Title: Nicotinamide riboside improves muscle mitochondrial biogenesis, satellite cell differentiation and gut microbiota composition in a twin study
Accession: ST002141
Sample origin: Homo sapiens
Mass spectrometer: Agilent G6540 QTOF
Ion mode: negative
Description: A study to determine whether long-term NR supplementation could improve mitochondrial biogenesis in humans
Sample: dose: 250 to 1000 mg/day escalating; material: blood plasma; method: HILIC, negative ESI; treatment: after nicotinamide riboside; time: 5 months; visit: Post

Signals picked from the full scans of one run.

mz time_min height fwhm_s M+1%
306.997 4.93 8.9e2 9 -
550.991 4.93 8.8e2 7 -
489.000 4.93 8.5e2 9 -
348.993 4.93 8.3e2 10 -
235.008 4.94 9.9e2 4 -
370.993 4.94 9.1e2 9 -
604.997 4.94 8.5e2 6 -
281.006 4.96 1.0e3 4 -
514.993 4.96 8.9e2 7 -
500.998 4.97 9.8e2 15 -
481.000 4.97 8.2e2 15 -
318.988 4.98 1.0e3 27 -
426.993 4.98 9.7e2 8 -
505.003 4.99 9.4e2 15 -
180.988 4.99 8.4e2 14 -
180.973 5.00 1.1e3 32 -
456.995 5.00 1.0e3 32 -
669.009 5.00 9.5e2 11 -
206.104 5.00 9.2e2 3 -
392.983 5.00 8.0e2 7 -
518.993 5.00 7.9e2 27 -
500.996 5.01 9.1e2 15 -
637.000 5.01 9.0e2 18 -
488.992 5.01 8.5e2 20 -
291.004 5.01 8.3e2 10 -
382.996 5.01 8.0e2 23 -
394.985 5.02 1.1e3 4 -
430.993 5.02 1.0e3 6 -
374.996 5.02 1.0e3 4 -
316.989 5.02 9.8e2 10 -
226.995 5.02 9.7e2 9 -
465.001 5.02 8.8e2 10 -
472.996 5.02 8.5e2 18 -
336.994 5.02 8.5e2 9 -
801.007 5.02 8.2e2 6 -
879.009 5.02 8.2e2 10 -
525.001 5.02 7.8e2 4 -
503.001 5.03 1.2e3 13 -
490.998 5.03 1.1e3 24 -
468.994 5.03 1.1e3 26 -
376.988 5.03 1.1e3 22 -
418.993 5.03 1.0e3 34 -
454.997 5.03 1.0e3 11 -
230.988 5.03 9.7e2 13 -
721.004 5.03 9.2e2 7 -
372.995 5.03 9.0e2 20 -
154.974 5.03 9.0e2 4 -
599.002 5.03 8.0e2 17 -
467.003 5.03 8.0e2 5 -
280.988 5.03 7.9e2 6 -
450.991 5.03 7.8e2 4 -
438.996 5.04 1.0e3 39 -
314.989 5.04 9.1e2 12 -
538.991 5.04 8.4e2 6 -
682.999 5.04 8.4e2 12 -
648.996 5.04 8.1e2 19 -
434.996 5.04 8.0e2 4 -
627.000 5.04 7.8e2 12 -
492.990 5.04 7.8e2 4 -
318.982 5.05 1.0e3 4 -
511.001 5.05 9.4e2 5 -
623.000 5.05 8.8e2 9 -
602.995 5.05 8.3e2 32 -
555.002 5.05 8.2e2 31 -
458.991 5.06 1.0e3 20 -
587.005 5.06 8.7e2 23 -
334.996 5.06 8.5e2 14 -
512.999 5.06 8.4e2 32 -
857.006 5.06 7.9e2 6 -
451.000 5.07 9.3e2 8 -
546.999 5.08 9.0e2 15 -
446.998 5.08 8.5e2 9 -
596.992 5.08 8.2e2 7 -
306.999 5.09 1.1e3 26 -
322.990 5.09 8.6e2 9 -
380.987 5.10 8.9e2 8 -
464.997 5.11 7.9e2 6 -
280.984 5.12 9.8e2 6 -
394.991 5.12 9.7e2 6 -
801.012 5.12 7.8e2 6 -
673.000 5.13 8.8e2 45 -
616.997 5.14 9.2e2 18 -
644.993 5.14 8.2e2 11 -
556.992 5.14 7.8e2 15 -
300.993 5.15 9.9e2 30 -
458.990 5.15 9.4e2 11 -
688.994 5.15 8.2e2 10 -
576.999 5.15 7.9e2 8 -
666.999 5.16 7.8e2 21 -
372.991 5.17 8.5e2 6 -
608.999 5.17 8.4e2 49 -
604.998 5.18 9.0e2 11 -
396.994 5.18 8.4e2 12 -
594.990 5.18 8.1e2 15 -
570.996 5.18 8.1e2 21 -
713.011 5.18 7.9e2 7 -
715.000 5.18 7.8e2 24 -
540.995 5.19 1.0e3 12 -
424.992 5.19 8.7e2 4 -
180.059 5.19 7.8e2 4 -
607.005 5.19 7.8e2 8 -
665.008 5.20 8.3e2 7 -
584.999 5.21 9.4e2 20 -
532.999 5.21 9.4e2 24 -
654.999 5.21 8.8e2 33 -
434.997 5.21 8.5e2 7 -
643.001 5.21 8.5e2 29 -
520.998 5.21 8.4e2 27 -
548.998 5.22 1.0e3 18 -
560.994 5.22 8.2e2 8 -
644.985 5.23 8.8e2 9 -
392.985 5.23 8.4e2 10 -
302.990 5.23 7.8e2 26 -
348.993 5.23 7.8e2 6 -
594.984 5.24 1.1e3 5 -
368.989 5.24 1.0e3 7 -
382.999 5.24 9.2e2 12 -
600.999 5.24 8.9e2 17 -
486.992 5.24 8.8e2 12 -
506.993 5.24 8.7e2 32 -
384.996 5.24 8.1e2 6 -
537.009 5.24 7.9e2 10 -
192.990 5.25 1.1e3 17 -
406.994 5.25 1.1e3 31 -
518.998 5.25 1.0e3 9 -
470.992 5.25 9.7e2 8 -
250.994 5.25 9.2e2 13 -
583.002 5.25 8.7e2 14 -
551.001 5.25 8.3e2 20 -
737.006 5.25 7.9e2 20 -
558.990 5.25 7.8e2 5 -
476.991 5.25 7.7e2 4 -
432.997 5.26 1.0e3 29 -
426.992 5.26 1.0e3 12 -
613.003 5.26 9.6e2 17 -
544.997 5.26 9.4e2 5 -
296.999 5.26 9.4e2 6 -
304.992 5.26 9.2e2 18 -
562.997 5.26 9.1e2 45 -
516.996 5.26 9.1e2 23 -
440.992 5.26 9.1e2 5 -
632.999 5.26 8.6e2 37 -
436.996 5.26 8.5e2 20 -
683.004 5.26 8.3e2 9 -
354.993 5.26 8.3e2 9 -
430.994 5.26 8.1e2 14 -
146.988 5.26 7.9e2 15 -
652.999 5.26 7.8e2 21 -
789.003 5.26 7.8e2 12 -
318.988 5.27 1.1e3 6 -
332.999 5.27 1.1e3 14 -
490.993 5.27 1.1e3 29 -
554.996 5.27 1.0e3 15 -
94.995 5.27 9.0e2 14 -
373.000 5.27 8.8e2 12 -
586.996 5.27 8.5e2 6 -
577.003 5.27 8.2e2 14 -
498.999 5.27 7.7e2 34 -
452.997 5.28 1.1e3 23 -
180.988 5.28 9.1e2 13 -
417.000 5.28 8.7e2 24 -
449.001 5.28 8.4e2 6 -
502.998 5.29 1.1e3 15 -
386.993 5.29 1.1e3 14 -
130.993 5.29 1.0e3 18 -
619.002 5.29 9.8e2 24 -
428.996 5.29 9.2e2 7 -
370.996 5.29 9.2e2 31 -
694.975 5.29 7.9e2 4 -
666.999 5.29 7.8e2 22 -
400.995 5.30 1.0e3 9 -
500.996 5.30 1.0e3 17 -
680.990 5.30 8.6e2 8 -
424.987 5.30 8.5e2 6 -
553.001 5.30 8.3e2 10 -
647.005 5.30 8.2e2 12 -
324.994 5.31 1.1e3 26 -
176.998 5.31 9.5e2 12 -
497.001 5.31 9.3e2 7 -
612.996 5.31 8.2e2 27 -
1033.990 5.32 1.2e3 25 55
456.987 5.32 8.8e2 4 -
544.984 5.32 8.7e2 11 -
605.001 5.32 8.3e2 15 -
505.000 5.33 1.0e3 18 -
582.997 5.33 9.3e2 21 -
569.002 5.33 9.2e2 36 -
242.051 5.33 8.8e2 6 -
168.990 5.33 8.7e2 18 -
342.995 5.33 8.6e2 5 -
403.003 5.33 8.1e2 4 -
486.991 5.33 7.9e2 6 -
580.996 5.33 7.8e2 8 -
455.001 5.34 1.1e3 10 -
420.998 5.34 9.4e2 18 -
365.002 5.34 9.4e2 6 -
537.000 5.34 9.0e2 39 -
638.992 5.34 8.3e2 15 -
298.993 5.34 8.1e2 15 -
342.982 5.34 8.0e2 5 -
